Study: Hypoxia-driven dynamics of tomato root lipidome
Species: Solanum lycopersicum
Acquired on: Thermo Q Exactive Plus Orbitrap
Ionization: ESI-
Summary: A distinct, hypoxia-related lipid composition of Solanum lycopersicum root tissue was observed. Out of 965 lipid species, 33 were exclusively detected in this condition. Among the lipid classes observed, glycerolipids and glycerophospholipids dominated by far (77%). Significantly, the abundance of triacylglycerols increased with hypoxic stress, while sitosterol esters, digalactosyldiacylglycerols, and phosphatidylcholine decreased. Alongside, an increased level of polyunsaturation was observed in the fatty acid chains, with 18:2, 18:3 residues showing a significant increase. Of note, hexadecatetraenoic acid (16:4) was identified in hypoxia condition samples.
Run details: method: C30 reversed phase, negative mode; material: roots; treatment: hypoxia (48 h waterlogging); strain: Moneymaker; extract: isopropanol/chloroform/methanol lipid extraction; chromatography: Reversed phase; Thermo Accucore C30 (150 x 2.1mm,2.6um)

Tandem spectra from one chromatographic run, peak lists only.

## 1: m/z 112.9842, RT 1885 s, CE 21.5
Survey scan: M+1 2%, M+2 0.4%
(57.0331,1); (59.0487,3); (68.9943,100); (71.0210,1); (112.9842,10)

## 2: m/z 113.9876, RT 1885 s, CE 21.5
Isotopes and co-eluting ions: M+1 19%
(57.0330,4); (59.0486,5); (68.9943,100); (69.0257,37); (69.9976,94); (89.0947,1); (97.9299,2); (113.9875,19)

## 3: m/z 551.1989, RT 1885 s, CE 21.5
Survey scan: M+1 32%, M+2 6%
(68.9943,10); (112.9843,100)

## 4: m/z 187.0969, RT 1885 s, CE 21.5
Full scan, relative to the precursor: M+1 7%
(59.0124,1); (99.9242,6); (100.9321,2); (115.9194,5); (116.9270,3); (125.0959,51); (126.0994,3); (141.1277,2); (142.8972,7); (143.0701,2); (143.1068,2); (143.8979,11); (144.9219,1); (158.8917,15); (159.8931,16); (175.9410,2); (187.0970,100)

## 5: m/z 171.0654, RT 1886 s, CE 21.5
(74.9603,34); (76.9560,52); (102.9551,7); (109.0645,10); (111.8748,7); (112.9842,87); (127.0751,100); (136.8884,8); (171.0654,60)

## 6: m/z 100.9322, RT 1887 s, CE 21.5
(99.9244,41); (100.9246,66); (100.9322,100); (100.9445,38); (101.0229,3)

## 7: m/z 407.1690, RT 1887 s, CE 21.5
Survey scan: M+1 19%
(68.9942,6); (94.9236,3); (112.9843,100); (145.9320,3); (245.1380,3); (280.8338,3); (392.1234,3)

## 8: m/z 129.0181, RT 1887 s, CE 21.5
(52.9012,21); (61.9873,21); (85.0281,100); (129.0177,75)

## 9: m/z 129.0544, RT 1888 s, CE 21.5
(61.9867,53); (85.0280,100); (101.0232,55)

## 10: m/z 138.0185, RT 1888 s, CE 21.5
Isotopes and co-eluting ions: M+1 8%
(66.0956,2); (96.9585,2); (108.0204,11); (111.0074,3); (138.0184,100)

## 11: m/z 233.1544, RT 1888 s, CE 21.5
(83.0487,2); (91.0881,1); (100.9244,2); (112.9841,9); (115.9194,2); (137.0033,2); (138.9988,30); (157.8843,3); (158.8920,4); (159.0649,2); (159.8929,4); (176.9411,1); (188.9415,10); (200.8656,2); (200.9393,13); (201.8642,4); (201.9403,13); (215.1553,1); (233.1520,100)

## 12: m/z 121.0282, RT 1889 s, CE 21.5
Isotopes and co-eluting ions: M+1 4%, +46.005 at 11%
(70.8012,10); (74.8467,2); (94.0280,2); (101.1026,2); (121.0282,100)

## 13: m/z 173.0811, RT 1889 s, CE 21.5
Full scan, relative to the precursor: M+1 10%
(59.0122,7); (76.9574,3); (78.9531,4); (99.9249,3); (111.0435,3); (111.0802,56); (112.0835,2); (112.9844,9); (115.9198,3); (116.9269,3); (127.1119,4); (129.0543,4); (129.0910,5); (173.0810,100)

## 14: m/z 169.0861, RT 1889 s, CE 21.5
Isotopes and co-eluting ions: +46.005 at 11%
(71.0486,9); (85.0292,4); (97.0645,7); (125.0592,10); (125.0959,100); (169.0862,41)

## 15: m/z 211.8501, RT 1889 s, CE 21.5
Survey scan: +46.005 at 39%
(70.9706,10); (118.9228,4); (167.1063,3); (175.8792,2); (179.8583,100); (180.8583,52); (211.8482,16)

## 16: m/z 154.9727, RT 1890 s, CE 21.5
(58.9900,11); (60.9856,27); (68.9942,20); (87.8965,1); (101.0371,2); (111.0440,3); (111.0801,3); (112.9843,100); (154.9732,3)

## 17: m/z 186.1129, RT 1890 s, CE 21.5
(51.9706,2); (63.9158,2); (81.0283,2); (112.9843,3); (124.0846,2); (125.0959,63); (142.0932,2); (142.1230,2); (142.8968,12); (145.9445,2); (158.8915,15); (169.0860,3); (186.1127,100)

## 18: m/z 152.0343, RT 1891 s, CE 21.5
(55.9796,3); (92.0618,3); (108.0438,3); (109.0281,3); (122.0352,4); (152.0342,100)

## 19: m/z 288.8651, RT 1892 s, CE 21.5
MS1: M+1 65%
(59.9258,2); (68.9707,1); (108.9732,1); (112.9842,2); (162.8873,11); (256.8751,100); (288.8650,5)

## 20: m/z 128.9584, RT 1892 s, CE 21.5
(61.9869,29); (62.9734,24); (85.0280,100); (101.0229,31); (127.1130,23)

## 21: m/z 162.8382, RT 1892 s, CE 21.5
(69.9394,11); (69.9437,19); (71.0121,3); (118.9914,9); (119.0489,7); (119.8923,3); (162.8383,100)

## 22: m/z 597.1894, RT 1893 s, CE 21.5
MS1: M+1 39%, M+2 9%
(62.9789,3); (100.9320,17); (112.9841,13); (115.9192,35); (158.9744,100); (239.2889,4); (273.9642,4); (309.9018,9); (511.3306,4); (532.8546,4)

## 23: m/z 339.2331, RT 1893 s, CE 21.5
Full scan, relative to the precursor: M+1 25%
(163.1115,4); (339.2329,100)

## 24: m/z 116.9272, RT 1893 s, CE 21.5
(73.0280,3); (99.9244,10); (100.9244,1); (116.9272,100)

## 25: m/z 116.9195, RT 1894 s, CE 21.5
(73.0280,36); (99.0072,6); (99.9243,100); (100.9246,10)

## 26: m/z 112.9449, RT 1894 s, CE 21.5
(59.0487,2); (68.9943,100)

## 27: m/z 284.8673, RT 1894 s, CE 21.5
(59.0120,2); (77.9836,2); (112.9842,8); (158.8896,9); (194.7864,2); (252.8771,100); (268.8378,2); (274.7234,2); (284.8672,3)

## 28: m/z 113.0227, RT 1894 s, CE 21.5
(57.0331,1); (59.0488,2); (68.9943,100)

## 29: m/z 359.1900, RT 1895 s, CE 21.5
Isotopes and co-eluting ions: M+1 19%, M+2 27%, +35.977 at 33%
(52.0775,23); (98.0850,21); (112.9844,41); (136.9449,21); (140.1510,21); (159.9668,20); (233.1651,100); (236.7653,23); (295.1822,70); (359.1875,53)

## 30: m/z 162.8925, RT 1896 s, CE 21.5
(85.9852,2); (91.0206,2); (118.9915,7); (119.0490,8); (135.0076,2); (139.0899,2); (162.8926,100)

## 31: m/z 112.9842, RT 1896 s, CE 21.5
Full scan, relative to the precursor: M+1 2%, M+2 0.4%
(59.0487,2); (68.9943,100); (71.0227,1); (112.9843,9)

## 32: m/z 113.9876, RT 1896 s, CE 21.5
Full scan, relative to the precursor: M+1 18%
(57.0330,4); (59.0487,6); (68.9943,100); (69.0268,30); (69.9976,80); (97.9301,2); (113.9877,19)

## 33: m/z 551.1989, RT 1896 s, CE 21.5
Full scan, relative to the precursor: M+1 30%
(68.9943,11); (112.9842,100)

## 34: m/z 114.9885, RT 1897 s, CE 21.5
(68.9942,100); (71.0123,12); (97.9299,9); (99.9243,62); (114.9880,9)

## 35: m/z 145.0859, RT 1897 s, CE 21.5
(83.0488,27); (99.0803,15); (99.9245,3); (100.9322,48); (101.0594,27); (101.9322,4); (102.0335,4); (115.9194,100); (116.9195,9); (116.9270,5); (145.0860,19)

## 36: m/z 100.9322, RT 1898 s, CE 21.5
(99.9243,42); (100.9246,64); (100.9322,100); (100.9446,44); (101.0229,3)

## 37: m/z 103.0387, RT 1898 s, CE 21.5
(57.0331,100); (59.0121,8); (59.0487,21); (103.0386,19)

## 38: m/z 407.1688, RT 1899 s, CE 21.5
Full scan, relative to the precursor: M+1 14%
(56.9983,2); (59.9835,2); (68.0246,3); (68.9904,2); (68.9942,8); (112.9842,100); (114.1389,3); (176.8268,3); (212.7801,3)

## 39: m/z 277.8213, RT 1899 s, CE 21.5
(112.9843,10); (114.9803,4); (183.8339,94); (277.8213,100)

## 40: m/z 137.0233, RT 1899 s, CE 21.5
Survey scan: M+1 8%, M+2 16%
(93.0332,88); (93.0443,23); (102.1358,9); (108.0202,20); (137.0234,100)

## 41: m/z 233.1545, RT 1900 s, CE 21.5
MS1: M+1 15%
(83.0484,2); (100.9249,1); (112.9842,12); (120.0802,2); (137.1225,1); (138.9989,33); (144.9514,2); (145.9225,2); (157.8842,4); (158.8837,2); (158.8929,2); (158.9307,1); (159.0654,3); (159.8930,5); (176.9421,1); (188.9422,8); (189.9392,1); (200.8658,4); (200.9393,17); (201.8644,2); (201.9403,13); (233.1551,100)

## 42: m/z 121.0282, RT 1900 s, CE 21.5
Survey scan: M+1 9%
(73.9465,2); (94.0282,3); (112.1329,2); (121.0282,100)

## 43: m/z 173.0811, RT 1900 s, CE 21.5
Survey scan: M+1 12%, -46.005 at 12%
(52.9821,3); (59.0123,8); (71.0121,2); (76.9574,5); (78.9530,5); (104.9526,2); (111.0434,3); (111.0802,56); (112.9842,13); (116.9275,3); (127.1112,4); (129.0541,5); (129.0908,6); (129.8783,3); (156.8934,3); (173.0811,100)

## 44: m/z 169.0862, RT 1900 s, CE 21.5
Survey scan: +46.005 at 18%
(70.0384,31); (70.0425,6); (71.0490,7); (83.0488,7); (97.0644,7); (116.9762,3); (125.0596,8); (125.0959,100); (126.1000,4); (169.0861,43)

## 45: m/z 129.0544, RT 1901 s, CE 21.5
(85.0279,100); (101.0233,27); (129.0546,40)

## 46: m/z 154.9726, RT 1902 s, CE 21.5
(58.9900,10); (60.9856,25); (68.9942,18); (83.0126,1); (96.9582,1); (101.0371,2); (111.0438,3); (111.0800,4); (112.9842,100); (127.0026,1); (154.9727,3)

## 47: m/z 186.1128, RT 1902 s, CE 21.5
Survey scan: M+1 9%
(97.0650,2); (99.9247,2); (115.9199,2); (125.0959,53); (142.8974,9); (148.8644,2); (152.1523,2); (158.8922,16); (180.0970,2); (186.1127,100)

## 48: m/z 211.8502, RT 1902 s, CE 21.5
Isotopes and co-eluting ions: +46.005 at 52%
(112.9836,3); (118.9228,7); (133.8890,2); (167.0703,2); (167.1063,5); (179.8583,100); (180.8584,49); (211.8482,12)

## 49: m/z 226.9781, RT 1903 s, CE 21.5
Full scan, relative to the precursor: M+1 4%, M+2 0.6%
(68.9943,8); (69.8893,2); (112.9842,100)

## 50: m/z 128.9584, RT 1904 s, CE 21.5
(77.9458,20); (85.0279,100); (95.9277,20); (101.0233,23)

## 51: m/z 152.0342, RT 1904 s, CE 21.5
(81.0322,2); (87.1150,3); (108.0443,6); (122.0363,3); (152.0342,100)

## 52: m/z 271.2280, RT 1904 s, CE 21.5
(68.9942,5); (82.9573,2); (83.9155,2); (112.9842,100); (121.0221,2); (177.8443,7); (204.1368,2); (226.9774,3); (237.1273,3); (265.9429,2); (271.2280,66)

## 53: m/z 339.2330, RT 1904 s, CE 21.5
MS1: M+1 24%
(163.1115,4); (339.2329,100)

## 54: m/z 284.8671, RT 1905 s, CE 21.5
(108.9085,2); (112.9844,7); (158.8893,11); (163.9549,2); (199.0118,2); (225.8749,2); (234.1399,2); (252.8770,100); (284.8676,4)

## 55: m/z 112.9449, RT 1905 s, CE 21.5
(59.0487,2); (68.9942,100)

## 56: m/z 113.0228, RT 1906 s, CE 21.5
(59.0488,2); (68.9943,100)

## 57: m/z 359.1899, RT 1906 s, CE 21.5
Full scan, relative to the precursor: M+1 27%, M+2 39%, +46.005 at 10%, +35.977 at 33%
(96.8958,29); (112.9843,80); (233.1648,100); (268.1464,29); (295.1821,78); (324.7925,29)

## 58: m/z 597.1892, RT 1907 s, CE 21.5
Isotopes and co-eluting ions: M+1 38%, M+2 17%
(80.9596,3); (100.9321,16); (112.9843,16); (115.9193,49); (120.0591,4); (158.9745,100); (158.9956,4); (309.9002,4)

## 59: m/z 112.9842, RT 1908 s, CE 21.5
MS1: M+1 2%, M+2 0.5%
(59.0488,2); (68.9943,100); (112.9842,10)

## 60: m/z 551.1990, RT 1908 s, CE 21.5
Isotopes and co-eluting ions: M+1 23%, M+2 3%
(68.9943,10); (70.8821,1); (112.9842,100)

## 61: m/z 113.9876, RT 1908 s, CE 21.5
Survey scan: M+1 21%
(57.0331,3); (59.0487,7); (68.9942,100); (69.9976,83); (97.9297,2); (113.9877,18)

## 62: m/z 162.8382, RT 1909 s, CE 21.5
(71.0127,3); (73.0431,3); (73.8753,3); (91.0211,4); (96.9383,3); (118.9914,12); (119.0489,14); (130.9208,3); (162.8383,100)

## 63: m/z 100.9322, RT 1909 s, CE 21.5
(99.9244,34); (100.9245,64); (100.9321,100); (100.9446,38); (101.0232,3)
